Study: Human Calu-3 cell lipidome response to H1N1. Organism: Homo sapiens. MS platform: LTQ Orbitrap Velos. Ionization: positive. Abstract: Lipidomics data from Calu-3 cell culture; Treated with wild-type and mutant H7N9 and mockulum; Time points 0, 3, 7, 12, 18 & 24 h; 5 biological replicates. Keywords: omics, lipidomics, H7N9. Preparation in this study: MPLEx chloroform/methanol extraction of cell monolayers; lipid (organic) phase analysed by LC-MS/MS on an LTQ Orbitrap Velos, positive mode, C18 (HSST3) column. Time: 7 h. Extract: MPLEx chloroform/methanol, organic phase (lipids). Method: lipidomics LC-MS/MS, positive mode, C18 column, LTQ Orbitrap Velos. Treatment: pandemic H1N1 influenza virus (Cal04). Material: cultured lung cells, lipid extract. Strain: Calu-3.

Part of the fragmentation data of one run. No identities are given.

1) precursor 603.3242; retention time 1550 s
+++ (over 33%): 435.1631, 228.9992. ++ (8 to 33%): 183.0388, 95.0844, 379.1013, 109.0998, 121.0996, 123.1156, 135.1151, 97.1002.

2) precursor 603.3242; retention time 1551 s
+++ (over 33%): 545.2287, 435.2254. ++ (8 to 33%): 585.5067, 518.2825, 265.1529. + (up to 8%): 543.3098, 575.4089, 498.2889, 392.2652, 584.8782.

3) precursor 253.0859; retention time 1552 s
+++ (over 33%): 108.9251, 116.9664, 229.9200, 168.9816. ++ (8 to 33%): 132.9612, 195.0332, 95.0843, 150.9536, 138.9909, 126.9350.

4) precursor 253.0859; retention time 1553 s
+++ (over 33%): 194.9544, 235.1568, 210.9937, 192.9410. ++ (8 to 33%): 217.2692, 207.1775, 197.1058. + (up to 8%): 175.0522, 176.9357, 169.0767.

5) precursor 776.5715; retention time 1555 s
+++ (over 33%): 591.6188, 758.5786, 691.3044. ++ (8 to 33%): 184.1108, 759.5446, 732.6488, 716.3008, 679.0355, 717.5265, 510.8318.

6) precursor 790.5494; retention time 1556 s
+++ (over 33%): 605.6362, 773.6709. ++ (8 to 33%): 731.3422, 772.5999. + (up to 8%): 746.4208, 727.6206, 649.6787, 705.2802.

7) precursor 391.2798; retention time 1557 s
+++ (over 33%): 279.1057, 148.9501. ++ (8 to 33%): 113.1391, 261.0977, 166.9859, 251.0055, 373.3437.

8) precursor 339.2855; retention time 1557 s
+++ (over 33%): 339.2852. ++ (8 to 33%): 265.2490, 95.0844, 121.0996, 135.1150, 109.0998, 97.1000, 247.2386. + (up to 8%): 149.1304, 123.1153.

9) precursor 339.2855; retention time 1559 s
+++ (over 33%): 265.2092. ++ (8 to 33%): 247.2068, 283.2784, 321.2145. + (up to 8%): 309.3661, 199.2198.

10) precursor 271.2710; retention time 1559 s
+++ (over 33%): 159.1469, 231.9184. ++ (8 to 33%): 241.9141, 230.9237, 229.9204, 158.1516. + (up to 8%): 181.0304.

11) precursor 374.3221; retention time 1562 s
+++ (over 33%): 357.2446, 358.1152, 356.3834. ++ (8 to 33%): 339.2906, 319.1028, 283.2906. + (up to 8%): 255.2920, 325.3543, 288.1540, 312.1948.

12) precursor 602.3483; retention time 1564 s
+++ (over 33%): 602.3477. ++ (8 to 33%): 166.0202, 384.1846, 219.1714. + (up to 8%): 241.1532, 211.0937.

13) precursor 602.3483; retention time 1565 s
+++ (over 33%): 602.3474, 384.1766. ++ (8 to 33%): 165.9257. + (up to 8%): 241.0801, 584.4200, 219.0938, 392.3362.

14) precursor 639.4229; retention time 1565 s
+++ (over 33%): 583.2375, 527.1779. ++ (8 to 33%): 582.2343, 526.1743. + (up to 8%): 394.0845, 354.1870, 395.0860, 184.0708, 355.1899, 380.3106.

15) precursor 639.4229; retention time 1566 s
+++ (over 33%): 583.2524. ++ (8 to 33%): 582.2814. + (up to 8%): 527.1990.

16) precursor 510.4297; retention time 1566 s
+++ (over 33%): 104.1058, 133.0842. ++ (8 to 33%): 184.0709, 177.1097. + (up to 8%): 283.1713, 105.1091.

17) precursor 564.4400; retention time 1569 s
+++ (over 33%): 547.4070. ++ (8 to 33%): 309.2002, 546.4042, 392.3590.

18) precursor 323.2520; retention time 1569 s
+++ (over 33%): 323.2522. + (up to 8%): 95.0844, 98.9827, 123.1156, 109.0996, 135.1150, 97.1000, 121.0992, 122.1004, 305.2224.

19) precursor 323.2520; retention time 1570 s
+++ (over 33%): 305.1722. ++ (8 to 33%): 210.9630, 279.2197, 123.1320, 263.1882, 225.2161, 281.2326, 209.0110, 251.1158, 245.1060.

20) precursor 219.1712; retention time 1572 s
+++ (over 33%): 201.1448, 203.1207, 145.1030, 163.1921. ++ (8 to 33%): 141.1788, 159.0121, 177.1274, 149.1884, 191.0454, 113.1100.

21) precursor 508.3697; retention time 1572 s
+++ (over 33%): 490.3310, 240.0468, 180.9829. ++ (8 to 33%): 367.4093, 183.9751, 104.1128, 449.3893. + (up to 8%): 445.3653, 124.9426, 491.3376.

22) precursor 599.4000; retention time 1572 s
+++ (over 33%): 220.1746, 219.1712, 221.1776.

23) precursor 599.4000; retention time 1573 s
+++ (over 33%): 219.1316, 220.1449, 582.4902, 221.1722. ++ (8 to 33%): 581.6285, 526.1225. + (up to 8%): 541.3078.

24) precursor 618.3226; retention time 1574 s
+++ (over 33%): 559.3101, 400.3698, 590.7626, 556.4042. ++ (8 to 33%): 533.2307, 599.6642, 600.6379, 127.1243, 503.4895, 531.2298.

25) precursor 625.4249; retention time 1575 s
+++ (over 33%): 407.1548, 406.3147, 607.2971, 567.3624, 437.2575, 540.0747, 565.3413, 608.2809, 339.3645. ++ (8 to 33%): 562.1124.

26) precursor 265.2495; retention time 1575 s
+++ (over 33%): 265.2488. ++ (8 to 33%): 222.9735, 223.9749, 247.2387. + (up to 8%): 135.1150, 95.0844, 121.0996, 97.1000, 109.0998, 149.1304.

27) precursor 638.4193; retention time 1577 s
+++ (over 33%): 582.2366. ++ (8 to 33%): 526.1756, 581.2308, 393.0829, 525.1692, 394.0839. + (up to 8%): 184.0710, 337.0166.

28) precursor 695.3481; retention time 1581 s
+++ (over 33%): 184.0703. ++ (8 to 33%): 506.3433, 211.0900, 309.2713, 438.2188, 220.1754. + (up to 8%): 505.3387, 646.0952, 227.1250, 167.9263.

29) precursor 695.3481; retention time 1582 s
+++ (over 33%): 677.5245, 506.3985, 678.4404, 610.2110, 676.9063, 597.5615, 183.9801. ++ (8 to 33%): 651.0856, 505.3916, 634.4905.

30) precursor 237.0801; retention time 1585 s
+++ (over 33%): 195.0334, 116.9666. ++ (8 to 33%): 237.0802, 134.9768.

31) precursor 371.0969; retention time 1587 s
+++ (over 33%): 195.0332. ++ (8 to 33%): 116.9665, 355.0651, 285.0058, 329.0027, 310.9924. + (up to 8%): 268.9459.

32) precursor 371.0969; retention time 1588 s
+++ (over 33%): 355.0274. ++ (8 to 33%): 328.9728, 259.2229. + (up to 8%): 353.1484, 241.1426.

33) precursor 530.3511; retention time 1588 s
+++ (over 33%): 471.2776. ++ (8 to 33%): 104.1057, 530.3505.

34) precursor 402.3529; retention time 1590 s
+++ (over 33%): 269.2438, 174.1463. ++ (8 to 33%): 283.2590, 402.3533, 156.1360.

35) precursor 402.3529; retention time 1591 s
+++ (over 33%): 269.2300. ++ (8 to 33%): 283.3095, 384.2192, 174.1659, 385.2517.

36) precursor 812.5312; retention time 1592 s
+++ (over 33%): 725.5707, 207.9522, 605.6206, 714.6815, 794.5520, 627.5385. ++ (8 to 33%): 753.5920, 752.4594, 183.9942, 671.5707.

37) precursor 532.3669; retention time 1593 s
+++ (over 33%): 473.2930, 104.1058. ++ (8 to 33%): 532.3663.

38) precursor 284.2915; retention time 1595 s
+++ (over 33%): 284.2895. ++ (8 to 33%): 266.3015, 267.1959. + (up to 8%): 248.2449, 151.0631, 224.1930, 174.9402, 265.2111, 242.1984, 109.1121.

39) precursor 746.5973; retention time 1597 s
+++ (over 33%): 184.0059. ++ (8 to 33%): 605.5160. + (up to 8%): 728.5000, 729.6123, 547.3740.

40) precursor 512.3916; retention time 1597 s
+++ (over 33%): 104.1058, 105.1090. ++ (8 to 33%): 184.0708, 512.3905, 185.0744, 186.0751. + (up to 8%): 124.9982, 106.1094.

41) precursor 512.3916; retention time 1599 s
+++ (over 33%): 494.5234, 495.4330, 105.1454. ++ (8 to 33%): 106.1402, 427.0970, 435.3999, 186.0122, 104.1271, 452.2213, 184.0145.

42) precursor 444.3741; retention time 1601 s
+++ (over 33%): 427.2012, 426.2231, 358.8930, 384.3957. ++ (8 to 33%): 399.3323, 311.2200, 402.2141, 285.2793, 188.1330, 298.0453.

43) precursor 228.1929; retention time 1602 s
+++ (over 33%): 211.0747, 193.0965, 175.0773. ++ (8 to 33%): 210.1426.

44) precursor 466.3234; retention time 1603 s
+++ (over 33%): 294.3118, 312.3220. ++ (8 to 33%): 466.3223, 448.3125, 392.2874. + (up to 8%): 155.0084.

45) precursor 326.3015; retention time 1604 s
+++ (over 33%): 326.3011. ++ (8 to 33%): 266.9855, 224.9755, 233.0329. + (up to 8%): 153.0676, 95.0844, 266.0023, 109.0997, 251.0430, 123.1151.

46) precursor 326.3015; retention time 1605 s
+++ (over 33%): 88.0640, 308.2966. ++ (8 to 33%): 266.0158, 309.3165, 267.0789, 183.0930, 290.3052, 281.2344. + (up to 8%): 268.1782, 214.1470.

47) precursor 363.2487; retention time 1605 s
+++ (over 33%): 149.0212. ++ (8 to 33%): 322.8483, 307.1066, 125.0346, 251.0444, 109.0996, 271.9626, 345.3110, 95.0846, 121.0994.

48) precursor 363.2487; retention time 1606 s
+++ (over 33%): 247.0358. ++ (8 to 33%): 99.0792, 265.1188, 345.2652, 148.9078.

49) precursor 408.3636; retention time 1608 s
+++ (over 33%): 250.1611, 391.3115, 266.2892, 362.3530, 390.3517, 221.2082. ++ (8 to 33%): 220.1711, 352.2634, 238.1646, 334.3795.

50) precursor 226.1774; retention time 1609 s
+++ (over 33%): 208.1675, 209.1147, 191.1257, 173.1238.

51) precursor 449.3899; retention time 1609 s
+++ (over 33%): 295.3149, 243.0149, 117.0085. ++ (8 to 33%): 147.0187, 417.1534, 165.0289, 294.3115, 213.0043, 179.0445, 361.0917.

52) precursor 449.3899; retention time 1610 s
+++ (over 33%): 242.9555, 295.3355. ++ (8 to 33%): 449.3934, 417.1153, 431.2351, 393.1129. + (up to 8%): 146.9603, 294.3131, 164.9870.

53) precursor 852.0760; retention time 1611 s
+++ (over 33%): 835.0780, 793.6796. ++ (8 to 33%): 792.7239, 834.0371, 765.6217, 764.6189. + (up to 8%): 753.9491, 667.5731, 791.6365, 815.5854.

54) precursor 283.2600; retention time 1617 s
+++ (over 33%): 265.2085. ++ (8 to 33%): 266.2493, 247.2607, 248.2767, 185.1358. + (up to 8%): 177.1039, 237.1319, 198.9678, 111.0638, 191.0628.

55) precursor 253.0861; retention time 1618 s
+++ (over 33%): 168.9816, 108.9251, 195.0332, 116.9664. ++ (8 to 33%): 229.9204, 132.9611, 192.9993, 211.0281, 150.9537, 95.0841.

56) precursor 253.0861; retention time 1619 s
+++ (over 33%): 210.9288, 195.0601, 235.1980, 193.0895. ++ (8 to 33%): 217.1955, 236.1375, 207.2061, 174.9914, 151.0818. + (up to 8%): 177.1579.

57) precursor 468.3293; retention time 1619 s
+++ (over 33%): 296.3182, 294.3116, 295.3149. ++ (8 to 33%): 314.3282, 312.3215, 394.2930, 313.3252. + (up to 8%): 450.3183.

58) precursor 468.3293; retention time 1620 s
+++ (over 33%): 450.3372. ++ (8 to 33%): 314.3369, 449.4305. + (up to 8%): 313.3105, 448.3551.

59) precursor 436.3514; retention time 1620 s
+++ (over 33%): 436.3482. ++ (8 to 33%): 184.0706, 124.9981. + (up to 8%): 98.9829, 210.9473.

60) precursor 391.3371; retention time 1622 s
+++ (over 33%): 149.0212. ++ (8 to 33%): 131.0685, 149.0787, 133.0838, 167.0888, 115.0737, 101.0584, 167.0313, 119.0689. + (up to 8%): 93.0535.

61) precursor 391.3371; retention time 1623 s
+++ (over 33%): 373.2894, 149.0217, 299.2775, 167.0318, 279.1275, 281.1537. ++ (8 to 33%): 131.0270, 133.0758, 317.2754, 225.2741.

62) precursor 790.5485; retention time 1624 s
+++ (over 33%): 605.5588. ++ (8 to 33%): 772.5551, 731.5632, 591.4882, 754.6150. + (up to 8%): 655.5486, 184.0276, 773.8740, 590.5851, 692.5681.

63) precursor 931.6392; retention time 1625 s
+++ (over 33%): 466.3338. ++ (8 to 33%): 913.6775, 448.3969, 717.4438. + (up to 8%): 312.3727, 716.7661, 671.5474, 706.5190, 467.1728, 844.5103.

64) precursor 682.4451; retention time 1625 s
+++ (over 33%): 637.3327, 581.2731, 353.1826, 133.0842. ++ (8 to 33%): 184.0710, 177.1096, 525.2139. + (up to 8%): 117.0895.

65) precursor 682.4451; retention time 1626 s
+++ (over 33%): 637.4018, 673.4777. ++ (8 to 33%): 674.1453, 664.7987. + (up to 8%): 665.5505, 547.4535.

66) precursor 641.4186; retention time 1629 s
+++ (over 33%): 219.0951, 585.3066. ++ (8 to 33%): 623.5309, 584.4482, 624.4798, 614.2769. + (up to 8%): 533.2750, 441.5015, 424.4064, 582.4182.

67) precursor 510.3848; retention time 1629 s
+++ (over 33%): 104.1058, 510.3844. ++ (8 to 33%): 184.0707. + (up to 8%): 449.2344.

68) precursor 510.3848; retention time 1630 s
+++ (over 33%): 449.2141. ++ (8 to 33%): 104.0692, 492.4582. + (up to 8%): 167.9566, 449.9736, 493.4475.

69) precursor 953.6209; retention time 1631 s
+++ (over 33%): 488.3930. ++ (8 to 33%): 892.1453, 935.5901, 642.4064, 445.2010, 892.9213, 611.3907, 861.6263, 868.5060. + (up to 8%): 916.9681.

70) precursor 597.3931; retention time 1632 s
+++ (over 33%): 219.1710. ++ (8 to 33%): 512.2955, 184.0708. + (up to 8%): 451.2478.

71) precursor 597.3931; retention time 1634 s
+++ (over 33%): 219.0977. ++ (8 to 33%): 579.4301, 512.4005, 580.3665. + (up to 8%): 537.3082, 511.7136, 524.1577, 509.5271.

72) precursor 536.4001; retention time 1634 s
+++ (over 33%): 104.1057. ++ (8 to 33%): 184.0706, 536.3997, 299.0577. + (up to 8%): 281.0471, 149.0428, 124.9981.

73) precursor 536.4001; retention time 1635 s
+++ (over 33%): 519.2955, 503.1342. ++ (8 to 33%): 281.0886, 518.6577. + (up to 8%): 520.1416, 449.3825, 476.3046, 477.2614.

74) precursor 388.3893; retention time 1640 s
+++ (over 33%): 119.0840, 388.3885. ++ (8 to 33%): 268.2960. + (up to 8%): 270.3116.

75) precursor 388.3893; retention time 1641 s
+++ (over 33%): 268.2529, 371.2636, 315.0627, 119.0772, 370.2577. ++ (8 to 33%): 259.1752. + (up to 8%): 329.2530, 269.0143, 342.0792, 331.1955.

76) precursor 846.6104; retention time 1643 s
+++ (over 33%): 661.6464, 828.5172. ++ (8 to 33%): 787.6069, 759.5911, 788.5408, 184.0173, 748.6328, 768.7356, 803.3351, 663.4890.

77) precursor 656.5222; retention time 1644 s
+++ (over 33%): 133.0841. ++ (8 to 33%): 177.1093, 597.3427, 510.2858, 117.0895. + (up to 8%): 415.2475, 97.1001, 329.9548, 184.0711, 221.1349.

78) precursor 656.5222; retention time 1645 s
+++ (over 33%): 639.5715. ++ (8 to 33%): 597.4316, 638.5651. + (up to 8%): 415.2024.

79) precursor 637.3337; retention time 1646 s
+++ (over 33%): 353.1829, 637.3336, 581.2758. ++ (8 to 33%): 525.2142, 165.0289, 297.1210. + (up to 8%): 241.0591, 525.1525.

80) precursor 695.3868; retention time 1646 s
+++ (over 33%): 637.3318, 581.2696. ++ (8 to 33%): 353.1827, 184.0706, 695.3818. + (up to 8%): 525.2050.

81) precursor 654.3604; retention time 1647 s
+++ (over 33%): 637.4388. ++ (8 to 33%): 636.4561, 593.4116, 598.3878. + (up to 8%): 451.3488, 591.4340, 610.3352, 569.2996, 611.5020.

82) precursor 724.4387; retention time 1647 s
+++ (over 33%): 637.3320, 184.0706, 581.2711. ++ (8 to 33%): 353.1818, 146.9792, 204.0035, 361.2661. + (up to 8%): 603.5265, 185.0747, 625.5120.

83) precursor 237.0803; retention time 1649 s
+++ (over 33%): 116.9666, 195.0335. ++ (8 to 33%): 134.9769.

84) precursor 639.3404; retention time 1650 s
+++ (over 33%): 639.3401, 583.2807, 354.1864, 355.1888. ++ (8 to 33%): 353.1829, 582.2776, 527.2211, 165.0290, 526.2167, 184.0708.

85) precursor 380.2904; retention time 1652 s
+++ (over 33%): 380.2897. ++ (8 to 33%): 268.1662, 324.2281. + (up to 8%): 212.1041.

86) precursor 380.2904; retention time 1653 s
+++ (over 33%): 268.1404, 324.2072. + (up to 8%): 362.3743, 363.2381.

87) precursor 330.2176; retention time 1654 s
+++ (over 33%): 312.3219. ++ (8 to 33%): 270.2388, 294.3109. + (up to 8%): 95.0846, 98.9828, 282.3108, 304.9405, 130.0843, 148.0949.

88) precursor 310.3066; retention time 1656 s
+++ (over 33%): 310.3056, 228.2289.

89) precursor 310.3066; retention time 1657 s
+++ (over 33%): 228.2008, 292.1931. ++ (8 to 33%): 293.2045. + (up to 8%): 152.1086.

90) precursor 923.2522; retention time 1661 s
+++ (over 33%): 493.0898, 923.2518, 477.0592. ++ (8 to 33%): 511.0997.

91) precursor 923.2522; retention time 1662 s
+++ (over 33%): 493.1318. ++ (8 to 33%): 477.0974.

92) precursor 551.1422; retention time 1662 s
+++ (over 33%): 551.1418, 493.0898. ++ (8 to 33%): 477.0587, 138.9910, 511.0999. + (up to 8%): 184.0709, 299.0179, 120.9806, 373.1056.

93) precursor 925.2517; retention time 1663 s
+++ (over 33%): 479.0568, 495.0879. ++ (8 to 33%): 478.0615, 477.0590, 494.0936, 301.0196, 493.0897, 317.0511. + (up to 8%): 439.0265, 513.0986.

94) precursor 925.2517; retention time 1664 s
+++ (over 33%): 495.0768, 494.0965, 493.1585. ++ (8 to 33%): 479.0826. + (up to 8%): 478.0914, 477.0791.

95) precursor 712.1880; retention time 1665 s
+++ (over 33%): 685.2542, 694.4801. ++ (8 to 33%): 693.4991, 184.1553, 654.4753, 653.4703, 627.3407, 591.7299, 652.4921, 633.6664.

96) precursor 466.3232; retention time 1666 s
+++ (over 33%): 294.3117, 312.3218. ++ (8 to 33%): 466.3221, 448.3125, 392.2872. + (up to 8%): 155.0083.

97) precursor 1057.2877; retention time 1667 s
+++ (over 33%): 1057.2870, 645.1341. ++ (8 to 33%): 611.0934, 805.1611, 415.1375, 627.1234. + (up to 8%): 571.0621, 161.0338, 625.1085, 359.0753.

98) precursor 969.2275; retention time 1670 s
+++ (over 33%): 539.0640. ++ (8 to 33%): 361.0272, 270.9450, 286.9396, 359.0758. + (up to 8%): 108.9028, 320.9604, 538.0679, 304.9503, 415.1376.

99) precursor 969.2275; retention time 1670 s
+++ (over 33%): 539.0490. ++ (8 to 33%): 537.0662, 538.0807.

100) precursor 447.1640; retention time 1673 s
+++ (over 33%): 447.1635. ++ (8 to 33%): 259.0098, 147.1149, 391.1021. + (up to 8%): 335.0400, 161.0342, 223.0486, 177.0287, 279.1109, 215.1400.

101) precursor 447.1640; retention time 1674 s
+++ (over 33%): 391.1006, 335.0856. ++ (8 to 33%): 279.0239, 431.1122, 258.9857. + (up to 8%): 223.0695, 271.2342, 429.3131, 215.1437, 289.1374.

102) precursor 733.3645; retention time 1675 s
+++ (over 33%): 184.0316. ++ (8 to 33%): 715.5962, 576.2124, 673.6711, 648.2488, 714.4016, 185.0858. + (up to 8%): 711.1121, 675.3805, 547.3853.

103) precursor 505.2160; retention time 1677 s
+++ (over 33%): 487.3591, 488.3305, 489.0235. ++ (8 to 33%): 462.3391, 447.1671, 496.9917, 444.3655, 443.7053, 486.7001, 445.3140.

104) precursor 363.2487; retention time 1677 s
+++ (over 33%): 149.0213. ++ (8 to 33%): 251.0432. + (up to 8%): 307.1065, 109.0999.

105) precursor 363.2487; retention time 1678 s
+++ (over 33%): 247.0389. ++ (8 to 33%): 148.9656, 99.1275, 345.2216. + (up to 8%): 265.2314, 307.2491.

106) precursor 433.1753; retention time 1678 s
+++ (over 33%): 433.1762, 98.9831. ++ (8 to 33%): 161.0341, 210.9472, 208.9503, 162.0375, 179.0445, 163.0385. + (up to 8%): 377.1133, 180.0479.

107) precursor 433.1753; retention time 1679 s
+++ (over 33%): 320.8931, 322.9041. ++ (8 to 33%): 377.0860, 318.9123, 160.9982, 210.9897, 415.3925. + (up to 8%): 208.9107, 376.1738, 162.0392.

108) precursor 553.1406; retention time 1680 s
+++ (over 33%): 553.1403, 184.0707, 495.0877. ++ (8 to 33%): 494.0932. + (up to 8%): 479.0569, 513.0977, 185.0743.

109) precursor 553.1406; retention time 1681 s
+++ (over 33%): 184.0433, 495.0998. ++ (8 to 33%): 494.1276, 184.9986. + (up to 8%): 493.2217, 535.5483, 496.1815, 534.7523.

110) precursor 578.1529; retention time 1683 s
+++ (over 33%): 184.0708, 265.9852, 95.0845. ++ (8 to 33%): 264.9839, 109.1000, 537.0673, 495.0886, 219.1709, 493.0911, 97.1000.

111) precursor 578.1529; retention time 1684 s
+++ (over 33%): 551.1415. ++ (8 to 33%): 561.3974, 560.3943, 518.2235. + (up to 8%): 569.7372, 559.4744, 536.9602, 543.2530, 265.1757.

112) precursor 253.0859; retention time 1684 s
+++ (over 33%): 168.9815, 108.9252, 229.9202, 116.9664, 195.0334. ++ (8 to 33%): 132.9610, 150.9535, 95.0843, 109.0995, 193.0000.

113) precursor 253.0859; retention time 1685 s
+++ (over 33%): 195.0787, 210.9513, 235.2657, 193.0399. ++ (8 to 33%): 207.1805, 236.1769, 217.2351. + (up to 8%): 175.0674, 168.9830, 177.0462.

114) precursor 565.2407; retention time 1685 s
+++ (over 33%): 565.2394. ++ (8 to 33%): 223.0485, 279.1105, 271.2019, 453.1166, 509.1775, 215.1398, 377.0860, 335.1724. + (up to 8%): 433.1479.

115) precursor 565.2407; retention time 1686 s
+++ (over 33%): 509.1760. ++ (8 to 33%): 371.1225, 335.1082, 547.6146, 548.4150, 271.2197, 215.1732, 279.1706, 453.1540. + (up to 8%): 546.6337.

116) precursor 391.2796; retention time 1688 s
+++ (over 33%): 279.1324, 148.9696. ++ (8 to 33%): 373.4285, 261.1383, 167.0692. + (up to 8%): 251.0461, 71.0686, 335.1580.

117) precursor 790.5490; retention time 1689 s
+++ (over 33%): 605.6381, 790.5526, 731.5765. ++ (8 to 33%): 754.4758, 772.6626, 184.1254, 591.5291, 477.1848, 747.6758. + (up to 8%): 510.6238.

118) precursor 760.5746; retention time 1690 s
+++ (over 33%): 184.0286. ++ (8 to 33%): 525.2924, 631.3359, 524.2728, 743.5391, 742.6654. + (up to 8%): 630.5093, 575.4788, 469.3560.
